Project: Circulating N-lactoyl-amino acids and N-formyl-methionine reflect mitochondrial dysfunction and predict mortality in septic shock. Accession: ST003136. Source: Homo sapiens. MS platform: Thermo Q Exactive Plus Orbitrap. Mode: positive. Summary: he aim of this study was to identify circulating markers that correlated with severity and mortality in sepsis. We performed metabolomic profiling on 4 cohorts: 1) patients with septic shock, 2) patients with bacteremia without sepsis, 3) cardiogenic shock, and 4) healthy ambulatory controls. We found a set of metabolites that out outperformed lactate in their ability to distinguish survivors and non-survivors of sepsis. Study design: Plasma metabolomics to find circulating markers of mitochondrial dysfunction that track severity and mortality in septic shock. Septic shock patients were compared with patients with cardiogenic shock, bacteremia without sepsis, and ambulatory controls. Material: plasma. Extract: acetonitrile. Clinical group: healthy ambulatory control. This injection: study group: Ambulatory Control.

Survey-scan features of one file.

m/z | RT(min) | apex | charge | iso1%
466.292 | 2.40 | 6.7e4 | - | -
339.134 | 2.40 | 6.5e4 | - | -
124.076 | 2.40 | 6.3e4 | - | -
276.199 | 2.40 | 6.1e4 | - | -
496.456 | 2.40 | 5.9e4 | - | -
454.198 | 2.40 | 5.9e4 | - | -
734.569 | 2.40 | 4.9e4 | - | -
317.149 | 2.40 | 4.7e4 | - | -
200.005 | 2.40 | 4.7e4 | - | -
176.071 | 2.40 | 4.4e4 | - | -
300.134 | 2.40 | 4.0e4 | - | -
256.263 | 2.40 | 4.0e4 | - | -
480.309 | 2.42 | 1.2e6 | 1 | 29
175.048 | 2.42 | 1.1e6 | 1 | 9
534.295 | 2.42 | 1.1e6 | 1 | 27
452.191 | 2.42 | 1.1e6 | - | -
482.360 | 2.42 | 1.1e6 | 1 | 24
386.290 | 2.42 | 4.0e5 | 1 | 25
448.306 | 2.42 | 3.8e5 | 1 | 33
455.296 | 2.42 | 2.5e5 | - | -
142.086 | 2.42 | 2.4e5 | - | -
168.113 | 2.42 | 2.3e5 | - | -
136.022 | 2.42 | 1.6e5 | - | -
435.165 | 2.42 | 1.1e5 | - | -
241.093 | 2.42 | 1.1e5 | - | -
440.277 | 2.42 | 1.0e5 | 1 | 29
973.625 | 2.42 | 9.6e4 | 1 | 57
552.377 | 2.42 | 7.1e4 | - | -
392.287 | 2.42 | 5.6e4 | - | -
131.049 | 2.42 | 5.5e4 | - | -
548.275 | 2.42 | 5.3e4 | - | -
530.321 | 2.42 | 5.0e4 | - | -
149.071 | 2.42 | 4.9e4 | - | -
206.081 | 2.42 | 4.2e4 | - | -
416.316 | 2.44 | 3.8e5 | - | -
338.232 | 2.44 | 3.5e5 | - | -
504.308 | 2.44 | 3.0e5 | 1 | 28
516.306 | 2.44 | 2.8e5 | 1 | 29
129.066 | 2.44 | 1.8e5 | - | -
274.183 | 2.44 | 1.7e5 | - | -
104.992 | 2.44 | 1.3e5 | - | -
279.170 | 2.44 | 1.2e5 | - | -
524.275 | 2.44 | 1.2e5 | - | -
191.022 | 2.44 | 8.9e4 | - | -
119.086 | 2.44 | 8.7e4 | - | -
162.055 | 2.44 | 8.4e4 | - | -
251.077 | 2.44 | 7.8e4 | - | -
538.350 | 2.44 | 7.4e4 | - | -
532.280 | 2.44 | 7.3e4 | - | -
115.087 | 2.44 | 6.6e4 | - | -
112.051 | 2.44 | 5.8e4 | - | -
148.097 | 2.44 | 5.3e4 | - | -
385.278 | 2.44 | 5.1e4 | - | -
504.342 | 2.44 | 4.8e4 | - | -
809.587 | 2.44 | 4.7e4 | - | -
600.282 | 2.44 | 4.6e4 | - | -
781.555 | 2.44 | 4.3e4 | - | -
109.032 | 2.46 | 1.3e5 | - | -
157.097 | 2.46 | 8.8e4 | - | -
95.024 | 2.46 | 4.9e4 | - | -
468.343 | 2.46 | 4.9e4 | - | -
454.293 | 2.48 | 1.1e6 | - | -
145.097 | 2.48 | 1.0e5 | - | -
457.147 | 2.48 | 9.3e4 | - | -
473.121 | 2.48 | 6.1e4 | - | -
456.299 | 2.48 | 4.4e4 | - | -
97.076 | 2.48 | 4.1e4 | - | -
129.102 | 2.48 | 4.1e4 | - | -
74.096 | 2.50 | 5.4e5 | - | -
500.276 | 2.50 | 5.2e5 | 1 | 26
490.291 | 2.50 | 3.5e5 | 1 | 27
182.079 | 2.50 | 1.9e5 | - | -
476.276 | 2.50 | 1.7e5 | 1 | 28
384.274 | 2.50 | 1.6e5 | - | -
506.264 | 2.50 | 1.2e5 | 1 | 23
492.186 | 2.50 | 8.0e4 | - | -
522.257 | 2.50 | 5.1e4 | - | -
516.249 | 2.52 | 7.8e4 | - | -
96.044 | 2.52 | 4.2e4 | - | -
172.040 | 2.56 | 7.3e5 | - | -
167.079 | 2.56 | 2.2e5 | - | -
375.098 | 2.56 | 5.9e4 | - | -
388.306 | 2.58 | 1.4e5 | 1 | 25
336.216 | 2.58 | 1.0e5 | 1 | 20
265.116 | 2.58 | 7.3e4 | - | -
170.025 | 2.58 | 4.7e4 | - | -
318.181 | 2.58 | 4.4e4 | - | -
312.217 | 2.60 | 1.1e6 | - | -
102.066 | 2.60 | 5.4e5 | 1 | 4
439.179 | 2.60 | 2.3e5 | - | -
326.196 | 2.60 | 1.9e5 | - | -
615.294 | 2.60 | 1.4e5 | 1 | 35
459.105 | 2.60 | 9.5e4 | 1 | 24
111.020 | 2.60 | 9.3e4 | - | -
140.068 | 2.60 | 6.6e4 | - | -
122.069 | 2.60 | 6.5e4 | - | -
218.007 | 2.60 | 5.4e4 | - | -
562.348 | 2.60 | 4.8e4 | 1 | 29
537.251 | 2.60 | 4.3e4 | - | -
245.117 | 2.62 | 2.0e5 | 1 | 18
